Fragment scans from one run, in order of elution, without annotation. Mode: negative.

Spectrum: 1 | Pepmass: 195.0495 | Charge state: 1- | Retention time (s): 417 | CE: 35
75.007,"100"; 195.049,"78";
177.039,"28"; 129.018,"24";
89.023,"18"; 59.012,"13";
87.007,"11"; 71.012,"9";
72.992,"7"; 85.028,"6";
99.007,"6"; 159.028,"4";
141.018,"4"; 111.007,"4";
157.035,"3"

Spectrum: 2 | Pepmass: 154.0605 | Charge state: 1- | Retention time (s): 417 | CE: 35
154.061,"100"; 137.034,"38";
93.044,"37"; 110.071,"13";
72.007,"7"; 108.055,"5";
81.044,"5"; 118.049,"5";
136.050,"4"; 94.923,"4";
96.968,"3"; 109.039,"3";
67.028,"3"; 80.036,"3";
96.920,"2"; 118.039,"2";
80.915,"1"

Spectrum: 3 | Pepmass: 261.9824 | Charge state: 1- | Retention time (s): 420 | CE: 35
80.915,"100"; 78.917,"45"

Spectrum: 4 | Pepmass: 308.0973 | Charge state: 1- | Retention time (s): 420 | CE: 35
87.007,"100"; 98.059,"19";
96.968,"15"; 170.044,"12";
96.921,"8"; 264.034,"3";
92.927,"3"

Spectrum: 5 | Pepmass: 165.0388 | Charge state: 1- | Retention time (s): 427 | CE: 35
75.007,"100"; 165.039,"62";
79.956,"30"; 121.028,"29";
129.018,"21"; 72.991,"8";
87.007,"7"; 147.028,"5";
85.028,"4"; 71.012,"4";
59.012,"4"; 89.023,"3";
88.038,"3"

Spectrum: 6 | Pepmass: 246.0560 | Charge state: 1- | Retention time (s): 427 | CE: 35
196.063,"100"; 166.053,"78";
79.955,"7"

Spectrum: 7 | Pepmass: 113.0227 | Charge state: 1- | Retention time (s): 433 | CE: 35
85.028,"100"; 57.033,"16";
84.020,"14"; 113.023,"13";
86.031,"9"; 95.012,"6";
68.994,"5"; 83.012,"5";
71.012,"4"; 55.017,"4"

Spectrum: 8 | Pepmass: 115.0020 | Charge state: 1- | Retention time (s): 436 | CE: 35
71.012,"100"; 87.035,"70";
86.031,"60"; 58.036,"17";
59.040,"12"; 97.019,"10";
71.048,"9"; 88.038,"9";
86.027,"9"; 72.016,"7";
115.002,"6"; 85.023,"5";
56.021,"4"; 68.994,"4";
84.015,"4"; 85.019,"4";
87.014,"3"; 110.894,"3"

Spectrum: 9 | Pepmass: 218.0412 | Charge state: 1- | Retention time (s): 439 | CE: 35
124.006,"100"; 90.027,"97";
127.567,"84"; 82.127,"72";
185.385,"71"; 63.475,"68";
106.093,"65"; 55.878,"64";
60.287,"57"

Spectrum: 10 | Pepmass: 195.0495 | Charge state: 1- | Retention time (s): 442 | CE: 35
75.007,"100"; 195.049,"80";
129.018,"26"; 177.039,"25";
89.023,"15"; 87.007,"14";
59.012,"12"; 71.012,"9";
72.992,"8"; 159.028,"5";
99.007,"5"; 85.028,"5";
111.007,"4"; 141.017,"4";
57.033,"4"; 101.023,"3";
160.841,"3"

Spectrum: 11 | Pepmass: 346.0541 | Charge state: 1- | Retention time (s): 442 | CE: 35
78.957,"100"; 96.968,"36";
134.046,"15"; 150.979,"5";
346.054,"4"; 138.978,"3"

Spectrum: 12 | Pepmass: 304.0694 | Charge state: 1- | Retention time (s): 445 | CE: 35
124.006,"100"; 79.956,"7"

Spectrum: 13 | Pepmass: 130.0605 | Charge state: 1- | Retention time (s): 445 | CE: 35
88.039,"100"

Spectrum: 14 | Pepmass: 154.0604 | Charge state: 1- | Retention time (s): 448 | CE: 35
154.061,"100"; 93.044,"38";
137.034,"36"; 110.071,"14";
74.022,"12"; 61.019,"11";
108.055,"7"; 72.007,"6";
81.044,"6"; 92.033,"6";
136.050,"5"; 109.039,"4";
80.036,"3"; 67.029,"3";
118.039,"2"; 74.998,"1";
138.037,"1"; 134.034,"1"

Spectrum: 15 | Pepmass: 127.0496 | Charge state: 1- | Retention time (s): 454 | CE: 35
88.039,"100"; 58.992,"12";
68.994,"11"

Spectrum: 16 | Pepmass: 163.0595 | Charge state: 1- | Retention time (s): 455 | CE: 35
71.012,"100"; 124.006,"84";
86.031,"70"; 87.035,"63";
73.019,"59"; 115.029,"59";
97.019,"51"; 72.016,"47";
74.022,"28"; 114.026,"22";
116.033,"20"; 96.015,"19";
85.028,"19"; 96.965,"14";
59.012,"13"; 103.002,"13";
101.023,"13"; 72.991,"11"

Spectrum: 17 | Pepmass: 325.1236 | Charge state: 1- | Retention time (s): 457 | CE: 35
145.060,"100"; 127.050,"18";
128.034,"7"; 125.034,"3"

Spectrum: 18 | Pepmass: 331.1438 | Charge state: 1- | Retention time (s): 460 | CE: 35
145.060,"100"; 127.050,"18";
128.034,"6"; 125.034,"3"

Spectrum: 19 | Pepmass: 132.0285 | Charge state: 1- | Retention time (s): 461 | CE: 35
88.039,"100"; 132.028,"40";
114.018,"5"; 86.023,"5"

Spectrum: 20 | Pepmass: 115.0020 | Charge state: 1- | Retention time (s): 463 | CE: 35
71.012,"100"; 87.035,"34";
71.049,"23"; 86.031,"21";
86.027,"9"; 58.036,"9";
68.994,"8"; 59.012,"7";
80.083,"5"; 83.073,"5";
59.040,"4"

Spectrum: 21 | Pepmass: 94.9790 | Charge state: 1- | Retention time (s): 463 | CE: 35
76.968,"100"; 94.979,"51"

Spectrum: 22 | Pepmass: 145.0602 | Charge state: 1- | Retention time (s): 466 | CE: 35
145.060,"100"; 127.050,"87";
128.034,"41"; 109.039,"21";
84.044,"19"; 101.070,"16";
125.034,"15"; 128.053,"11";
74.023,"11"; 72.007,"7";
71.012,"6"; 98.023,"6";
101.059,"5"; 107.023,"5";
102.054,"5"; 129.037,"4";
86.023,"4"; 97.039,"4"

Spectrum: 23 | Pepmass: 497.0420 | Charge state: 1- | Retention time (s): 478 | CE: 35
157.097,"100"; 143.081,"16";
86.023,"8"; 365.073,"7";
155.081,"5"; 114.054,"5";
74.023,"4"; 407.047,"3";
337.990,"3"

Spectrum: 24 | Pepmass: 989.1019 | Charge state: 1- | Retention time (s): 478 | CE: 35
697.011,"100"; 653.022,"31";
291.082,"7"; 611.012,"6";
635.012,"4"; 651.007,"3"

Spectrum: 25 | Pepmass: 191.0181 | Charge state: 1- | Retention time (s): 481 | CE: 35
111.007,"100"; 87.007,"67";
85.028,"35"; 71.012,"21";
101.023,"21"; 129.017,"11";
112.010,"10"; 89.023,"9";
164.938,"8"; 83.012,"7";
57.033,"5"; 59.012,"5";
88.011,"5"; 191.018,"4";
86.031,"3"; 73.028,"3"

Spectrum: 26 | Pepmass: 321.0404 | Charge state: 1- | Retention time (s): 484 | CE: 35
301.034,"100"; 214.002,"78";
66.072,"73"; 87.043,"63";
140.938,"58"; 103.971,"54"

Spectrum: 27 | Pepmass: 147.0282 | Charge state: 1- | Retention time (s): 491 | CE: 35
87.007,"100"; 147.028,"83";
85.028,"69"; 129.018,"23";
57.033,"12"; 59.012,"12";
103.038,"11"; 103.058,"10";
129.037,"7"; 75.007,"6";
101.023,"5"; 71.012,"4";
89.023,"3"; 88.011,"3"

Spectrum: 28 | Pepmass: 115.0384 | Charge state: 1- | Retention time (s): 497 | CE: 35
73.028,"100"; 60.992,"18";
72.968,"8"

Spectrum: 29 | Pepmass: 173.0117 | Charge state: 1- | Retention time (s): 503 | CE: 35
111.007,"100"; 107.925,"47";
154.946,"46"; 78.957,"46";
85.028,"36"; 91.930,"29";
90.922,"28"; 90.932,"23";
129.018,"19"; 89.924,"18";
106.917,"17"; 131.081,"14";
154.996,"13"; 112.011,"12";
99.007,"12"; 88.039,"10";
101.023,"9"; 91.940,"8"

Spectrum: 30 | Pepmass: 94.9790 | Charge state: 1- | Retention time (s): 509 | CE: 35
76.968,"100"; 94.979,"47"

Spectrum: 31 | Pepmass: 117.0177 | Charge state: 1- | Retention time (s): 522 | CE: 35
73.028,"100"; 117.018,"25";
99.007,"9"; 74.031,"4";
60.992,"4"

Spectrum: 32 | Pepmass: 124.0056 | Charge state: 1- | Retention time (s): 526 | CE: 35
124.006,"100"; 79.956,"37";
110.035,"10"; 64.948,"8"

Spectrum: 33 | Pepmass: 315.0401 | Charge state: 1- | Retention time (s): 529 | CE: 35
315.040,"100"; 271.050,"57";
199.029,"9"; 227.060,"9";
289.061,"9"; 269.044,"8";
243.065,"6"; 229.039,"5";
287.054,"2"; 172.018,"2";
257.034,"2"

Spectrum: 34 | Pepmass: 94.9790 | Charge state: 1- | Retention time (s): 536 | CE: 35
76.968,"100"; 94.979,"51"

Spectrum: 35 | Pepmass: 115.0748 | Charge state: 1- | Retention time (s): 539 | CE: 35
71.012,"100"; 115.075,"60";
71.048,"15"; 68.994,"13";
59.012,"8"; 94.090,"5";
59.043,"5"

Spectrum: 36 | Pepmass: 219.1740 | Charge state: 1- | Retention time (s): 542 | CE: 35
219.174,"100"; 219.086,"1";
219.250,"1"; 219.220,"1"

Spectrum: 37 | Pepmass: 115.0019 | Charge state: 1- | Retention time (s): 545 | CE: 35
73.028,"100"; 60.992,"67";
72.968,"32"; 59.012,"12";
99.007,"11"; 65.961,"8"

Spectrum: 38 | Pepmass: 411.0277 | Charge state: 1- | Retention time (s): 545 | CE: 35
313.052,"100"; 267.046,"42";
295.041,"29"; 241.067,"13";
285.057,"10"; 269.062,"5";
227.051,"3"

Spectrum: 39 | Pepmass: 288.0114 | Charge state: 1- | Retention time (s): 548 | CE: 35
190.034,"100"; 172.023,"98";
102.054,"66"; 146.044,"39";
100.039,"16"; 86.023,"10";
144.029,"6"; 132.029,"3"

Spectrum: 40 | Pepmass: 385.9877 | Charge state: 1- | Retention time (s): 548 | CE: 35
190.034,"100"; 172.023,"32";
96.968,"27"; 102.054,"11";
146.044,"10"; 176.934,"6"

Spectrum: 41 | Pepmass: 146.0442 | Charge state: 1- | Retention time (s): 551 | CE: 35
102.054,"100"; 146.044,"20";
87.007,"6"; 55.972,"5";
84.001,"5"; 124.895,"5";
57.033,"4"; 67.081,"4";
53.028,"4"

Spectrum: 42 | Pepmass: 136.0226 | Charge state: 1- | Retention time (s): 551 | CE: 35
118.012,"100"; 136.023,"42";
73.019,"22"; 74.022,"20";
78.957,"9"; 119.016,"6";
74.998,"5"; 73.995,"4";
92.033,"4"; 91.029,"3"

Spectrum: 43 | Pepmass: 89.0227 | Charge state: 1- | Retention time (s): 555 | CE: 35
89.023,"100"; 59.012,"4";
71.012,"3"; 73.010,"3";
72.991,"2"; 68.047,"1";
85.906,"1"

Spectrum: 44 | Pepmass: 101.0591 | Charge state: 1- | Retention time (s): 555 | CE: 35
101.059,"100"; 56.994,"67";
60.992,"38"; 73.028,"3"

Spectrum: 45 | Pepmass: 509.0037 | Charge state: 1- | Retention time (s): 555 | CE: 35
313.052,"100"; 295.041,"13";
267.046,"10"

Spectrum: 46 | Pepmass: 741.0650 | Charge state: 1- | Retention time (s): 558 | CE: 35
351.010,"100"; 314.055,"72";
313.053,"71"; 269.061,"53";
291.080,"50"; 660.110,"44";
68.985,"34"

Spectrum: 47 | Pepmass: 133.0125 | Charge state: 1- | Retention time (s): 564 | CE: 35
115.002,"100"; 71.012,"42";
133.013,"37"; 116.005,"13";
72.991,"9"; 89.023,"6";
72.016,"4"

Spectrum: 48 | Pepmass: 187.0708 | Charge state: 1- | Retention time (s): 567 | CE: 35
88.039,"100"; 143.081,"16";
187.071,"8"; 132.028,"5";
100.039,"4"

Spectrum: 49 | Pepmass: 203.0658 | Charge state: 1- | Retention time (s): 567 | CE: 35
115.086,"100"; 159.076,"47";
203.066,"13"; 88.039,"12";
141.065,"10"; 185.055,"9";
159.112,"5"; 114.055,"3"

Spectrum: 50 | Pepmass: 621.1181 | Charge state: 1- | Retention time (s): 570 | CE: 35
329.029,"100"; 311.018,"74";
301.034,"58"; 283.024,"15";
214.002,"12"; 285.039,"6";
267.029,"5"

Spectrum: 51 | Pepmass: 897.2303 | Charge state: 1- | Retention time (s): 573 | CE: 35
313.051,"100"; 295.041,"14";
267.046,"10"

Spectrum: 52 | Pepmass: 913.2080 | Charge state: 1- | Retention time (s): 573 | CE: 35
329.029,"100"; 311.018,"29";
301.034,"11"

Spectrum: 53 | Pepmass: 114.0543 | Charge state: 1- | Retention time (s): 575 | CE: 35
114.054,"100"; 86.023,"17";
59.984,"14"; 71.012,"10";
80.989,"8"; 60.027,"8";
88.039,"8"; 66.050,"7"

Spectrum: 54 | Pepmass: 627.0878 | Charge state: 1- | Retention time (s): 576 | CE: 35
291.082,"100"; 309.020,"97";
159.112,"75"; 273.072,"60";
265.030,"56"; 88.039,"31";
247.092,"30"; 157.096,"29";
201.086,"28"; 367.996,"21";
353.009,"14"; 203.102,"13";
187.071,"12"; 336.006,"11";
215.066,"11"; 185.091,"10";
75.007,"8"; 229.082,"6"

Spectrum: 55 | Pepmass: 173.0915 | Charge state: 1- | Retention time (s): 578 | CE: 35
101.070,"100"; 143.081,"80";
88.039,"20"; 129.065,"11";
84.007,"10"; 100.039,"10";
58.028,"9"; 59.012,"7";
173.092,"5"; 130.049,"4";
102.073,"4"; 74.023,"4";
72.992,"3"; 144.085,"3";
86.023,"3"

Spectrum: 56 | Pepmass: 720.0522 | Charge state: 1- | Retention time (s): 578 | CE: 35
401.984,"100"; 427.963,"58";
355.979,"29"; 373.952,"25";
332.963,"22"; 314.953,"17";
383.974,"16"; 304.932,"9";
375.968,"9"; 359.974,"7";
345.958,"6"; 414.957,"6";
205.900,"4"; 341.963,"3"

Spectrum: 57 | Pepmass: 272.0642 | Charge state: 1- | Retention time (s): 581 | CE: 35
114.054,"100"; 86.023,"98";
187.071,"71"; 88.039,"23";
112.002,"20"; 132.028,"17";
59.984,"13"; 141.065,"12";
158.044,"10"; 143.081,"9";
100.039,"7"; 125.070,"6";
127.049,"5"

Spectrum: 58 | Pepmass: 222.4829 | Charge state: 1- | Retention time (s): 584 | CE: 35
206.907,"100"; 215.908,"35";
87.055,"29"; 121.873,"15";
71.013,"14"; 119.099,"14"

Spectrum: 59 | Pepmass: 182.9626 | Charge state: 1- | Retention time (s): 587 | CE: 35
112.959,"100"; 182.963,"4"

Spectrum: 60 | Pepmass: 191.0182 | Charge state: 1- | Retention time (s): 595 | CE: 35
111.007,"100"; 87.007,"47";
85.028,"31"; 112.010,"7";
129.017,"5"; 191.018,"4";
88.010,"3"

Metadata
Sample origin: Mus musculus
Acquired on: Thermo Q Exactive Orbitrap
Study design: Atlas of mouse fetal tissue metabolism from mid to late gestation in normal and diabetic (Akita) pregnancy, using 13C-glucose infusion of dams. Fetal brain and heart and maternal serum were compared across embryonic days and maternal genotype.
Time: embryonic day 10
Genotype: wild type dam
Material: maternal serum
Health: normal pregnancy (euglycemic)
Treatment: 13C-glucose infusion of dam for 3 hours
Study: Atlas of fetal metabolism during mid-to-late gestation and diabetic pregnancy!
